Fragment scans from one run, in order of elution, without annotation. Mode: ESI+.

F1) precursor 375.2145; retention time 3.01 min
137.0461 9
215.1232 10
225.1270 8
235.1086 8
296.1605 10
307.0895 8
328.0331 8
339.1817 10
373.2009 21
375.2126 100

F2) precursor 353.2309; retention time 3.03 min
95.0878 1
135.0822 1
169.1001 1
177.0328 1
203.0363 2
254.1518 1
301.2305 2
334.1947 2
351.2140 15
353.2294 100

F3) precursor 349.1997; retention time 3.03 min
109.0584 7
134.0994 7
161.0560 7
193.0897 7
196.1355 9
205.1163 7
251.1305 10
277.2156 8
347.1831 19
349.1965 100

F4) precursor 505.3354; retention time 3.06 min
126.0648 8
197.0284 8
212.1795 9
221.1039 10
325.7446 9
328.1161 9
393.1797 9
427.2050 8
491.7680 9
505.3339 100

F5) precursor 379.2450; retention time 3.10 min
186.0911 9
191.1037 10
199.1377 11
235.9568 10
242.0737 10
267.1024 12
271.1247 9
333.2069 11
377.2299 69
379.2436 100

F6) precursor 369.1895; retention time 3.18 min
107.0476 7
122.1054 7
181.9711 7
255.1228 15
287.1673 7
308.1754 8
367.1336 11
367.1964 19
367.2419 12
369.1892 100

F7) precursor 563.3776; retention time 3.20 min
207.1080 8
208.0887 8
291.1201 7
326.1508 8
419.1913 7
448.7499 7
480.4823 7
528.9774 9
561.3293 7
563.3784 100

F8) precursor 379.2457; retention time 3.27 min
109.1021 4
195.0666 4
224.2649 5
299.0652 4
305.1762 7
333.1524 5
361.1837 5
363.7116 5
377.2308 22
379.2458 100

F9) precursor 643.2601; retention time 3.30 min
183.0816 15
195.0614 22
275.1770 11
281.0999 15
299.1112 13
333.2042 11
367.1346 20
386.1357 12
640.2418 12
643.2553 100

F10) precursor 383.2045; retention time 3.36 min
251.1271 5
269.1372 11
270.1381 3
307.1830 11
309.2033 4
321.1988 4
331.1732 3
380.2547 6
381.2524 4
383.2036 100

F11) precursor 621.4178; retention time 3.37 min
111.0461 11
139.0793 9
285.1015 9
311.1557 9
341.2339 9
392.1781 9
401.2181 10
413.1148 9
571.7708 11
621.4170 100

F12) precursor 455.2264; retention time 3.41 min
232.9369 8
251.1306 9
295.1617 12
317.0533 8
341.1605 8
367.1343 8
411.2805 8
453.1689 34
453.2399 10
455.2249 100

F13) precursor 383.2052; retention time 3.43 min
110.1085 9
189.1443 10
269.1367 17
277.1792 22
307.1878 11
328.1522 9
345.2034 9
381.2231 20
381.2594 96
383.2040 100

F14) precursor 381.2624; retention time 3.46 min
197.9654 4
203.1174 4
211.1545 4
303.1567 4
307.1314 5
319.2257 5
343.1225 4
379.2097 9
379.2472 24
381.2599 100

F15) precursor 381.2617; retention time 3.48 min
105.0738 7
173.0516 6
299.1926 8
303.1578 10
305.1431 6
335.1434 7
379.2060 8
379.2419 14
379.7060 6
381.2601 100

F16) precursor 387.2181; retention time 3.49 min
91.0559 9
130.9150 8
136.9733 14
207.1050 9
214.9980 10
248.9120 9
271.2361 8
384.7019 8
385.2311 14
387.2191 100

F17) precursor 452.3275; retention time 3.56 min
253.2166 26
290.1975 17
291.1611 19
299.2055 75
299.7060 30
308.2106 100
308.7117 45
309.1733 70
310.1750 26
327.1849 36

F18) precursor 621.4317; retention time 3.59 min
311.2190 6
315.1906 26
316.1943 4
333.2027 100
334.2052 19
335.2151 6

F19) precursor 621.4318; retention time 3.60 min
311.2181 6
315.1903 20
316.1941 4
333.2029 100
334.2062 19
335.2163 8

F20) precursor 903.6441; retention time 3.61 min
309.1738 39
327.1854 25
345.1935 11
579.3936 37
580.3936 14
597.4012 22
598.4053 11
615.4135 100
616.4161 35
621.4286 8

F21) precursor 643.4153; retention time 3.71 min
259.1169 17
305.1534 11
333.2018 100
334.2058 33
335.2199 22
355.1811 37
356.1912 18
437.1887 12
565.3402 11
566.3326 11

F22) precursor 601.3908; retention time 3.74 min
259.1150 28
303.1400 28
304.1439 9
311.2190 86
312.2235 15
327.1902 11
333.2023 9
391.2000 14
393.2054 8
601.3876 100

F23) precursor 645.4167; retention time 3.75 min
121.0717 8
305.1500 12
315.1913 11
327.1771 10
333.1959 10
347.1688 17
349.1840 9
361.2329 10
392.1819 8
645.4167 100

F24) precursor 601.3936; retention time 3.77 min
171.0648 9
185.1535 11
215.0904 7
259.1178 9
303.1404 15
311.2174 47
334.2004 7
347.1671 8
391.1931 19
601.3895 100

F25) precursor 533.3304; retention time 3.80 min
203.0606 7
231.1359 7
251.1273 7
373.0800 6
437.1928 7
442.1338 8
468.2237 7
495.6727 7
498.4949 7
533.3267 100

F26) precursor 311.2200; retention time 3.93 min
153.0922 6
183.1759 8
275.1918 8
277.2202 7
291.1886 7
295.0930 7
295.2297 9
309.1695 9
309.2032 15
311.2195 100

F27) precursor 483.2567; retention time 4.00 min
209.1069 4
237.1073 7
239.0978 4
267.1740 4
270.1451 4
294.7820 4
351.1792 10
474.3810 5
481.2594 5
483.2557 100

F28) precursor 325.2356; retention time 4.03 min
107.0929 9
159.1271 7
245.0679 7
262.0587 8
267.9422 7
276.9595 9
292.2144 8
302.0671 7
323.2676 10
325.2333 100

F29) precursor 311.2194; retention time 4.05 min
117.0909 7
131.0836 9
149.1297 7
229.0772 8
251.1212 9
267.0666 8
308.1194 9
309.1327 9
309.1976 16
311.2190 100

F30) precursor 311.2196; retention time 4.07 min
135.1201 8
248.2437 8
250.0532 8
252.1220 8
264.2024 8
268.0726 8
296.2634 7
309.1487 8
309.2106 16
311.2189 100

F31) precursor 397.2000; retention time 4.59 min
290.9400 6
311.1205 6
355.2236 6
357.1453 23
358.1535 16
365.0357 6
375.6678 7
395.1707 10
395.2425 8
397.1974 100

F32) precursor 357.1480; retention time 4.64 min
121.1024 4
198.2119 4
206.8673 4
238.0710 4
313.1869 4
314.1830 4
315.1761 4
332.1973 4
355.2832 12
357.1461 100

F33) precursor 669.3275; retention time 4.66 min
335.1400 10
357.1460 100
375.1589 9
515.1307 9
532.1449 10
532.2230 9
565.1606 9
568.2450 9
614.8509 10
651.3332 11

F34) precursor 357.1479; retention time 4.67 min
290.1800 3
305.1361 3
313.1816 5
314.1186 3
314.1865 7
331.1926 6
354.9011 3
355.1999 3
355.2797 6
357.1469 100

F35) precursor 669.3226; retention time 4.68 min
290.1699 8
357.1459 100
358.1495 17
359.1618 16
361.2431 9
375.1588 10
391.1539 9
413.1714 8
485.1920 8
612.9523 8

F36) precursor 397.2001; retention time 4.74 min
155.0710 7
166.0882 8
221.0960 7
337.2346 7
357.1462 100
358.1480 16
361.2370 8
373.2185 9
395.4088 8
397.1986 79

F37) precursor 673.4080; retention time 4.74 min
150.0709 10
153.1291 12
269.9298 10
339.2515 13
343.3843 11
357.1461 100
358.1504 39
358.1939 11
515.3249 11
670.9529 10

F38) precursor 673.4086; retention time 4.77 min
202.9841 9
337.2116 13
339.2538 13
343.2279 13
357.1464 100
358.1493 27
359.1469 14
361.2383 14
671.4750 11
673.4111 14

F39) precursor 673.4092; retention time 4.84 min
337.2014 17
338.2053 13
340.2547 9
343.2198 20
355.2105 9
357.1454 100
358.1476 31
359.1401 9
361.2321 14
654.4644 9

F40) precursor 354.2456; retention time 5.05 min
70.9068 38
179.1098 37
184.8498 39
259.1479 46
266.1535 50
277.2312 42
287.1099 42
293.2599 42
313.1811 66
354.2468 100

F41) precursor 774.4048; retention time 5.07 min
111.0839 3
190.0844 3
359.1583 3
426.2227 3
556.3083 4
564.2779 7
608.3640 4
694.2999 3
730.3724 3
774.4036 100

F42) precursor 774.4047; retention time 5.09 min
350.3529 4
357.1469 4
481.2197 4
564.2736 6
587.0817 4
643.7366 4
699.3696 5
730.4136 4
753.2058 4
774.4012 100

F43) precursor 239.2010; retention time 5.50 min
113.1343 43
121.0980 42
140.1587 42
155.1434 100
156.1510 53
177.9078 42
203.1486 49
205.1904 41
211.2029 77
212.2114 58

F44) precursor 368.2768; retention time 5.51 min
185.0229 25
187.1160 29
201.1226 24
253.1722 28
285.1640 31
327.1937 100
345.2061 38
346.6782 28
351.7661 31
368.2789 83

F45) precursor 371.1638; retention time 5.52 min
292.0444 4
306.0686 4
327.1980 13
328.1996 6
345.2109 4
346.2318 5
351.3054 5
368.2741 6
369.3152 7
371.1610 100

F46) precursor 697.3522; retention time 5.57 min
111.1154 9
122.0944 10
159.1221 13
182.9443 9
234.7661 11
371.1621 100
372.1654 28
383.2356 9
527.2531 11
654.8226 11

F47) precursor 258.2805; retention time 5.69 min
93.0705 7
143.1099 5
165.0996 6
167.1440 7
199.1433 5
227.0783 6
238.2368 6
241.2785 7
256.2628 9
258.2783 100

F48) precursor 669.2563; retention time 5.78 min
523.1955 7
539.2260 14
540.2342 9
551.2249 10
553.2111 11
554.2131 7
568.2302 18
569.2320 10
570.2362 7
669.2550 100

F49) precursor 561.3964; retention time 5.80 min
195.1001 2
231.0273 2
253.2198 2
423.2941 2
443.4074 2
454.9690 3
499.6959 3
530.5167 3
559.3770 4
561.3956 100

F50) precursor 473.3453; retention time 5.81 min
217.1983 7
280.8484 5
320.1689 6
350.1631 8
392.1626 6
451.2240 6
453.7091 8
470.3152 7
471.3249 16
473.3432 100

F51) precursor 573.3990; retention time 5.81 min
200.1040 9
201.0889 10
205.0908 9
225.1033 9
261.2218 9
375.1899 9
410.1593 10
495.4030 8
507.1398 9
573.3946 100

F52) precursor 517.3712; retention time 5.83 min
105.0718 2
329.2133 2
393.2472 2
479.2094 3
480.5006 2
498.4777 3
514.4267 2
515.2906 2
515.3450 5
517.3702 100

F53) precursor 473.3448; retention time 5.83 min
161.9870 4
179.9873 4
234.9004 4
293.2123 5
317.2094 4
321.2454 4
351.1284 4
452.7939 4
471.3317 17
473.3436 100

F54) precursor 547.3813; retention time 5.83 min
309.1860 9
311.1138 10
321.1063 11
397.9738 10
448.2064 9
477.2118 11
485.8503 10
516.9667 9
545.3596 34
547.3796 100

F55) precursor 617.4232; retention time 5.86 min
163.1518 11
177.1125 10
311.2016 11
438.3658 15
442.2852 10
540.1317 10
541.4276 11
600.4253 14
606.3093 11
617.4226 100

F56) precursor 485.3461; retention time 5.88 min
365.1420 25
368.2143 8
383.1523 12
385.9992 8
401.1611 20
407.1702 13
420.8449 9
443.1644 12
453.2896 9
485.3463 100

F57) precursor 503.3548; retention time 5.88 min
178.0301 9
327.2158 9
365.2148 8
371.1621 12
379.0956 8
381.1171 9
421.2982 10
465.1416 9
485.3340 9
503.3534 100

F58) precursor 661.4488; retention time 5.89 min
194.9362 8
249.0064 8
249.9746 8
310.0545 8
326.9422 8
371.2336 10
601.1500 8
645.1517 8
650.4959 8
661.4446 100

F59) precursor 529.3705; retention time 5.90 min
133.0896 7
177.1102 6
223.7556 5
294.9426 5
347.1343 5
401.1562 8
455.1982 5
485.3501 5
527.2988 6
529.3680 100

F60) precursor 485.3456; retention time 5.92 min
365.1484 14
383.1548 12
401.1646 8
406.1755 6
407.1828 6
419.1705 5
424.1847 7
442.1937 5
443.1670 4
485.3437 100

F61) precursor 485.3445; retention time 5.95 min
262.8519 4
315.2061 4
365.1422 10
366.1509 5
366.1776 4
383.1571 16
401.1665 12
419.1863 5
424.1773 9
485.3426 100

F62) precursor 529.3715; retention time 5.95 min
128.9482 3
194.1505 3
201.1848 2
294.0750 3
365.1500 4
385.1627 2
395.2080 2
443.5204 3
455.2321 2
529.3699 100

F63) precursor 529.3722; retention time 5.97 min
133.0873 2
241.0776 2
396.7120 2
432.6524 2
463.1877 2
468.4868 2
509.1541 2
509.3652 2
509.4022 2
529.3705 100

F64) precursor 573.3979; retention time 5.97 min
148.0857 2
206.1410 2
267.2065 2
375.1961 3
447.2586 2
507.1513 2
526.8145 2
533.0086 2
571.7662 2
573.3964 100

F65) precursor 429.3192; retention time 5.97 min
145.1073 5
153.0356 4
225.1331 4
253.2181 4
347.2678 4
353.1861 4
371.1614 8
403.1997 4
427.3045 13
429.3177 100

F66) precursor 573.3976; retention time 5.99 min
111.1132 2
265.1770 2
371.1595 2
377.2434 2
440.5285 2
451.2195 2
570.4501 2
571.4240 2
571.5454 2
573.3962 100

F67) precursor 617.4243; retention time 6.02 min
198.1121 2
275.2002 2
335.2495 2
364.0137 2
416.2640 2
438.3577 2
606.0540 2
612.4689 2
614.4739 3
617.4230 100

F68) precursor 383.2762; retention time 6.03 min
147.0267 9
173.0778 9
225.0017 8
256.1004 9
311.2208 20
327.2084 7
330.1382 11
360.2302 9
363.1223 9
383.2747 100

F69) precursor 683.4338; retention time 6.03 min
262.1554 11
295.1921 10
332.0576 9
366.2766 10
423.4208 10
487.2109 9
514.2504 13
515.2799 12
661.4341 10
683.4318 100

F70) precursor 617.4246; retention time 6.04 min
275.1962 1
293.2089 2
311.2196 2
333.2061 1
522.2472 1
530.5945 1
606.3776 1
611.2785 1
614.4717 3
617.4229 100

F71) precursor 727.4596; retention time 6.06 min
280.1850 8
293.2088 7
371.1645 9
396.1770 7
486.8332 7
633.2764 8
659.3375 7
659.8487 7
724.3528 7
727.4581 100

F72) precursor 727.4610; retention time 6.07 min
140.0526 10
146.0654 8
263.1649 8
458.9210 8
544.8824 8
559.3041 9
585.6406 10
642.3535 8
657.1874 10
727.4601 100

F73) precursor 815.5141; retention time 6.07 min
132.0812 8
240.1082 8
296.1331 11
362.6976 7
386.1866 9
443.3861 9
578.2277 8
780.4357 7
813.5585 7
815.5114 100

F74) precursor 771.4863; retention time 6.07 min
248.2122 8
275.1638 8
454.1751 8
579.4583 8
582.2211 8
605.2309 8
673.4248 7
705.5304 7
749.0983 8
771.4839 100

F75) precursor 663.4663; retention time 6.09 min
133.0858 4
311.2172 3
312.2237 3
383.2766 5
397.9057 3
593.1101 3
600.0469 3
612.9570 3
661.4477 57
663.4623 100

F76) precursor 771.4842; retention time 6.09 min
169.0896 7
262.0424 7
358.9317 6
581.7168 7
655.3772 8
689.3210 7
707.4643 8
734.9645 7
756.2891 6
771.4816 100

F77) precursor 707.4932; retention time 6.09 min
217.1218 6
317.2622 6
367.0728 7
372.1464 7
477.1285 7
532.2365 6
640.7553 7
704.2937 6
705.4697 48
707.4872 100

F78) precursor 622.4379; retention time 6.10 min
228.1181 6
311.2184 25
333.2073 6
385.0882 5
477.9723 6
532.9484 5
618.4261 10
619.4396 100
620.4413 37
622.4407 18

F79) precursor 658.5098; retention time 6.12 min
134.0349 14
245.1582 15
291.2238 20
301.1372 21
335.2565 16
383.2767 18
641.4712 16
655.4310 15
656.4924 38
658.5092 100

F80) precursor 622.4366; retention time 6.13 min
311.2231 9
333.1995 8
467.6813 3
618.4448 5
619.4395 100
620.4378 55
622.4349 8

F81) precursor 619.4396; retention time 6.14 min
273.2293 2
291.2344 2
293.2113 2
333.2096 4
334.2022 2
617.4221 57
619.4369 100

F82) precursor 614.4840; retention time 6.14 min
133.0867 30
177.1110 15
337.1011 11
415.2546 12
534.3922 17
595.4339 13
597.4614 33
598.4786 20
612.4700 50
614.4821 100

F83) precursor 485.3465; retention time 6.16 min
170.1344 1
253.2039 1
301.1409 1
359.2035 1
365.1443 1
430.8783 1
465.3734 1
482.3976 1
483.4021 1
485.3453 100

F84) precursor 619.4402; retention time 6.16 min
133.0850 2
177.1116 1
216.0938 2
247.2026 1
291.2358 2
616.4991 2
617.4232 41
619.4376 100

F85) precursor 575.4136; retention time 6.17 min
133.0838 2
301.1404 24
573.3975 60
575.4125 100

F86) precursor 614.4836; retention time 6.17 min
133.0900 35
177.1097 18
241.2197 15
315.2874 15
415.2543 17
491.2814 17
595.4380 25
597.4571 29
612.4654 44
614.4800 100

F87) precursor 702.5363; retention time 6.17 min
133.0403 16
177.1160 26
222.1123 15
362.1100 16
504.8385 16
685.5051 26
699.4046 29
700.4044 18
700.5164 30
702.5296 100

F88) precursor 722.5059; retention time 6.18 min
133.0827 31
211.1314 23
291.2364 35
312.1325 22
427.2176 24
458.8188 24
460.1798 25
705.4834 38
720.4507 39
722.5058 100

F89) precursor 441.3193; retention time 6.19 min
140.9870 2
149.1362 2
170.0124 2
175.1472 2
341.9402 2
375.2245 2
377.1740 2
423.3636 2
439.2722 2
441.3173 100

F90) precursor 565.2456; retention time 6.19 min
521.2195 18
522.2164 17
536.2413 10
550.2201 31
551.2242 15
551.4204 10
561.3903 15
562.3997 47
563.3994 15
565.2424 100

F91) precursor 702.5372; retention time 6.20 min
104.9678 12
274.0723 12
619.4393 15
619.8654 14
639.4114 15
685.5095 22
699.3151 12
699.4042 16
700.5222 50
702.5352 100

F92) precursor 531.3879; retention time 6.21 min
529.3708 54
531.3853 100

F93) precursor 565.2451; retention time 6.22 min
371.2277 14
521.2261 16
522.2227 19
536.2391 11
547.2302 13
550.2205 35
551.2241 23
551.4112 25
562.4001 48
565.2424 100

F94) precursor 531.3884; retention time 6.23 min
529.3708 40
531.3862 100

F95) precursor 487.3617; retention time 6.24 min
485.3447 54
487.3604 100

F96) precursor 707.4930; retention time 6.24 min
177.1123 1
291.2266 1
359.2449 2
443.1138 1
589.4808 1
639.4034 3
686.5111 2
703.5324 2
705.4716 21
707.4904 100

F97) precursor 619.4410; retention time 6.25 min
616.4872 1
617.4214 24
619.4398 100

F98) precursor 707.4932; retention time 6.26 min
133.0873 1
427.2209 1
515.9848 1
603.7973 1
639.4041 1
666.4291 1
703.5540 2
704.5482 2
705.4720 13
707.4890 100

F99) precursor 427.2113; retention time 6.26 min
119.0198 5
142.9389 22
144.9347 6
155.0636 4
175.0708 4
278.1465 4
311.2154 5
359.2298 4
407.3480 4
427.2111 100

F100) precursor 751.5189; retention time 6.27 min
138.0952 5
354.2678 5
427.2061 5
480.2509 5
485.2578 5
614.2392 5
684.4183 5
748.5810 5
749.4945 18
751.5142 100

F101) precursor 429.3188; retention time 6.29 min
142.9377 27
143.9755 5
226.9541 6
255.1140 5
386.1832 5
397.2314 5
409.1868 5
426.3664 5
427.2083 77
429.3189 100

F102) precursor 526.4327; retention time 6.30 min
133.0851 20
177.1113 16
271.2609 8
309.1916 8
327.2007 29
507.3870 24
509.4041 100
510.4060 28
524.4163 22
526.4284 74

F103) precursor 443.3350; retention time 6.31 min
95.0898 3
147.0774 2
155.0958 2
159.0292 2
308.9444 2
333.2082 2
440.3782 2
441.3175 44
441.7646 2
443.3329 100

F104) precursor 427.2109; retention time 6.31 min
141.1004 11
142.9373 38
144.9395 11
183.1031 11
255.2411 10
305.7518 14
324.3203 16
385.1797 47
425.2341 17
427.2099 100

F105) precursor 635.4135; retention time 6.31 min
187.0970 10
187.1351 10
226.9539 16
247.2021 13
299.1410 10
309.1995 11
591.3781 17
617.4257 30
633.3958 39
635.4111 100

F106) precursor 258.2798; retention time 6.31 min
108.0921 10
139.8855 9
145.0258 10
165.0178 9
212.9049 9
225.1420 10
240.2810 10
242.1604 9
248.0179 9
258.2797 100

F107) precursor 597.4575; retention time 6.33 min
133.0839 12
177.1126 10
265.1645 4
309.1911 5
315.2887 8
415.2516 13
416.2572 4
531.3926 5
595.3822 100
597.4568 22

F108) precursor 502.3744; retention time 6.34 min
359.2035 61
360.2045 24
379.1645 55
397.1680 31
415.1815 20
438.1964 26
456.2127 30
485.3465 100
486.3474 93
502.3720 61

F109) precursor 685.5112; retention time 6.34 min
133.0864 10
177.1114 9
183.2122 8
265.1699 10
309.1880 13
503.3013 13
619.4396 17
620.4409 12
683.4312 100
685.5141 44

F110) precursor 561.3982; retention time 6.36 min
109.1063 4
275.2828 4
293.2190 4
360.9066 4
433.1990 4
434.3181 4
477.2245 4
508.3908 4
559.2848 17
561.3948 100

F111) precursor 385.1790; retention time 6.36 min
103.9000 8
162.0147 6
308.1578 6
318.6749 6
341.2132 12
342.2150 13
346.3116 6
368.2217 6
382.2863 6
385.1777 100

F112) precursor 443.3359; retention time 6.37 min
315.1810 1
441.3189 11
443.3352 100

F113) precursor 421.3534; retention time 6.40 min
117.0909 12
133.0859 35
239.1507 67
240.1546 13
288.9202 12
293.1312 12
318.2130 13
419.2774 100
419.3378 12
421.3518 65

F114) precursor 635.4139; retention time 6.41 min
137.0913 7
233.0948 7
336.2704 6
362.1856 6
411.3246 6
435.2185 6
491.2562 6
617.4142 7
633.4170 26
635.4137 100

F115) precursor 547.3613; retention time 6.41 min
177.1123 14
297.1958 10
371.2317 16
465.3705 16
503.3249 17
529.3717 10
530.3703 13
544.3826 12
545.3480 11
547.3600 100

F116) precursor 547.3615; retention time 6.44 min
133.0858 21
251.0830 10
257.1396 8
363.1660 11
371.2239 16
503.3184 17
528.4874 8
529.3737 8
545.3618 24
547.3627 100

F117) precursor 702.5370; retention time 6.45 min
133.0873 11
149.1306 4
177.1140 6
221.1371 3
315.2935 4
503.3121 6
685.5085 12
686.5056 4
687.5198 6
702.5327 100

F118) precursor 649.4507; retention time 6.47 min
203.0636 1
271.1673 1
284.8650 2
305.1953 2
480.2074 1
509.9357 1
519.2904 2
628.4894 1
647.4345 1
649.4487 100

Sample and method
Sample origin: Cyanobacteria
Instrument: maXis
Preparation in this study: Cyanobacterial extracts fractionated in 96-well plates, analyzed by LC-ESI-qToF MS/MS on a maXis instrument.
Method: LC-ESI-qToF MS/MS, maXis
Study: Cyanobacteria
